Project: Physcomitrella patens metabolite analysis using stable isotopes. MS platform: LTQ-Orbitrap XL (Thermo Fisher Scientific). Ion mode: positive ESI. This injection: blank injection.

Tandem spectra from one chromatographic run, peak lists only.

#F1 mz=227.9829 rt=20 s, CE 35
(186.972, 1000)

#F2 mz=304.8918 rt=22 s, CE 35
(258.934, 607)
(263.880, 1000)
(276.799, 133)
(281.260, 54)
(281.938, 107)

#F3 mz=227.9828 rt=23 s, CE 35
(186.967, 1000)

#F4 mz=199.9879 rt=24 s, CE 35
(155.070, 42)
(158.998, 1000)
(160.024, 72)
(176.863, 25)

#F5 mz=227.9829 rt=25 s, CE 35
(186.932, 1000)

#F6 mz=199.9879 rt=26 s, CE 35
(155.073, 27)
(158.160, 140)
(159.002, 1000)
(160.057, 48)

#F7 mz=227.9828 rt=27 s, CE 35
(186.969, 1000)

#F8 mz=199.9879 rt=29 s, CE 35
(155.033, 39)
(157.998, 134)
(158.961, 1000)
(159.972, 67)

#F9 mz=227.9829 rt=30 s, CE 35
(186.932, 1000)

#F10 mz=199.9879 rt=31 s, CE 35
(154.997, 43)
(157.983, 138)
(159.013, 1000)
(160.056, 57)
(176.791, 21)

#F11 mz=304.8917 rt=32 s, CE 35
(258.953, 623)
(263.889, 1000)
(276.815, 156)

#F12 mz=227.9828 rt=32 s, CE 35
(186.990, 1000)

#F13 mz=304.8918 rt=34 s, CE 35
(258.893, 681)
(263.861, 1000)
(276.745, 133)

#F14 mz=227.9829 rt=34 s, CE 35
(186.916, 1000)

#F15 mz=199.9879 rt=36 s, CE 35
(154.989, 44)
(158.053, 137)
(159.008, 1000)
(159.978, 83)
(176.814, 25)

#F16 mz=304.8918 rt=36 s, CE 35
(258.897, 651)
(263.904, 1000)
(276.864, 131)
(281.110, 37)
(281.762, 121)

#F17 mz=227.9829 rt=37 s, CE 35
(186.958, 1000)

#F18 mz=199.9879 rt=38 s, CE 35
(155.039, 41)
(158.003, 135)
(158.994, 1000)
(159.973, 69)
(176.789, 24)

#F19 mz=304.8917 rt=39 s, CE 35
(258.927, 624)
(263.860, 1000)
(276.745, 136)

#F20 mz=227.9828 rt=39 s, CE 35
(186.966, 1000)

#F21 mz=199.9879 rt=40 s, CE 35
(159.015, 1000)
(159.995, 49)
(176.879, 24)

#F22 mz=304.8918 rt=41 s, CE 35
(258.905, 625)
(263.007, 36)
(263.877, 1000)
(276.776, 147)
(281.063, 35)
(281.706, 127)

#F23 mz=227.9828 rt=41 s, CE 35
(186.984, 1000)

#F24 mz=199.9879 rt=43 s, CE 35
(155.131, 55)
(159.005, 1000)
(159.965, 81)

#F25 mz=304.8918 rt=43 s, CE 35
(258.922, 656)
(263.858, 1000)
(276.869, 149)
(281.152, 36)
(281.780, 131)
(287.020, 22)

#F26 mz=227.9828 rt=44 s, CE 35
(187.037, 1000)

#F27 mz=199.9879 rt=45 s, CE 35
(155.007, 32)
(158.157, 126)
(159.019, 1000)
(160.006, 76)

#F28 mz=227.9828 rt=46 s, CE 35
(186.964, 1000)

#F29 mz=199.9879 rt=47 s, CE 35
(155.117, 28)
(158.012, 120)
(159.016, 1000)
(159.966, 67)
(176.893, 22)

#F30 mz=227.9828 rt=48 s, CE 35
(186.931, 1000)

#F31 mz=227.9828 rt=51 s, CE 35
(186.941, 1000)

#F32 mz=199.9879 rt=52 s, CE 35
(155.030, 28)
(158.144, 132)
(159.023, 1000)
(159.989, 53)

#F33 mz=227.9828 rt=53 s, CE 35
(186.952, 1000)

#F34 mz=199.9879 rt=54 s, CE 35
(155.034, 41)
(158.192, 199)
(158.998, 1000)
(159.972, 84)
(176.881, 22)

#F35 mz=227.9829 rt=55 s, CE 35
(186.927, 1000)

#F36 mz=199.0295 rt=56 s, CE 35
(117.034, 27)
(127.035, 28)
(153.102, 93)
(158.007, 1000)
(181.042, 28)
(183.900, 23)

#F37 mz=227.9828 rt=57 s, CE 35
(186.932, 1000)

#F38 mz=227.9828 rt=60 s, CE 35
(186.974, 1000)

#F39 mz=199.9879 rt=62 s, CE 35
(155.061, 38)
(158.005, 136)
(158.988, 1000)
(159.994, 84)
(176.785, 25)

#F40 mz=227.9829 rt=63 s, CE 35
(186.998, 1000)

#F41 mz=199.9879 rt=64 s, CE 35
(155.079, 43)
(158.999, 1000)
(159.989, 65)
(176.829, 23)

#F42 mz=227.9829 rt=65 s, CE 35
(187.026, 1000)

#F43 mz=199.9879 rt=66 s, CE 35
(155.098, 47)
(158.171, 196)
(159.010, 1000)
(160.028, 66)
(176.913, 22)

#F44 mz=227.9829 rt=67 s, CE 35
(186.948, 1000)

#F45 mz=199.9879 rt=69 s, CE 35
(155.098, 41)
(157.992, 135)
(158.998, 1000)
(159.961, 66)
(176.806, 28)

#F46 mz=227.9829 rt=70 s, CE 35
(186.942, 1000)

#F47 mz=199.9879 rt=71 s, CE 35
(155.069, 60)
(158.128, 176)
(158.998, 1000)
(160.003, 91)
(176.907, 22)

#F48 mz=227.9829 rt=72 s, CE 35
(186.972, 1000)

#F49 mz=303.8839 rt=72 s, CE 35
(219.023, 39)
(262.898, 1000)
(280.721, 261)
(285.933, 28)

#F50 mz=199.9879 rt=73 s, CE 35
(155.051, 42)
(158.175, 192)
(159.021, 1000)
(160.022, 86)
(176.892, 28)

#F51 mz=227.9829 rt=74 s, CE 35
(187.063, 1000)
